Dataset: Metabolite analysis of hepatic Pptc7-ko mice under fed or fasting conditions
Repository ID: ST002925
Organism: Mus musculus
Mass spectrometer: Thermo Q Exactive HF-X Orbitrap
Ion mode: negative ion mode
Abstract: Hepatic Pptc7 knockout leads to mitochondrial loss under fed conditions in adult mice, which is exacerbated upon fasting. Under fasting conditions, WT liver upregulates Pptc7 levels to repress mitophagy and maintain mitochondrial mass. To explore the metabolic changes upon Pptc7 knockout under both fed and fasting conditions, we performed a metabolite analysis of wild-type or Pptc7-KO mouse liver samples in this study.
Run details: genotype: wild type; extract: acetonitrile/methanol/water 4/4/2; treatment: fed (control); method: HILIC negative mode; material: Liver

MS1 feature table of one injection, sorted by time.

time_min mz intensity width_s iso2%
0.46 116.928 9.1e6 28 -
0.46 519.235 8.6e6 2 -
0.46 459.327 7.3e6 2 -
0.47 249.150 8.8e7 2 -
0.47 311.169 7.8e7 2 -
0.47 155.001 6.9e7 30 -
0.47 297.153 3.2e7 2 -
0.47 405.222 2.9e7 3 3
0.47 277.145 2.5e7 2 -
0.47 602.447 1.4e7 2 -
0.47 165.040 1.2e7 3 -
0.47 82.953 1.0e7 6 -
0.47 655.422 9.1e6 3 -
0.47 506.291 8.1e6 2 -
0.47 232.979 6.6e6 31 -
0.47 616.462 6.5e6 4 -
0.47 493.154 6.3e6 3 -
0.47 588.431 6.1e6 2 -
0.48 390.240 5.5e7 3 -
0.48 301.159 4.9e7 2 -
0.48 604.463 4.5e7 2 7
0.48 233.155 2.3e7 2 -
0.48 618.478 2.2e7 2 -
0.48 378.232 2.2e7 2 -
0.48 395.244 2.0e7 3 -
0.48 590.447 1.7e7 2 -
0.48 497.295 9.1e6 4 -
0.48 205.159 8.3e6 3 -
0.48 313.079 7.8e6 4 13
0.49 374.245 2.1e9 3 3
0.49 434.266 2.1e8 3 4
0.49 437.241 5.6e7 4 4
0.49 296.100 2.8e7 2 9
0.49 417.251 2.8e7 3 -
0.49 295.116 1.5e7 2 -
0.49 211.134 1.4e7 3 -
0.49 244.101 1.2e7 2 -
0.49 373.777 1.2e7 3 -
0.49 283.111 1.2e7 2 -
0.49 419.211 1.1e7 2 -
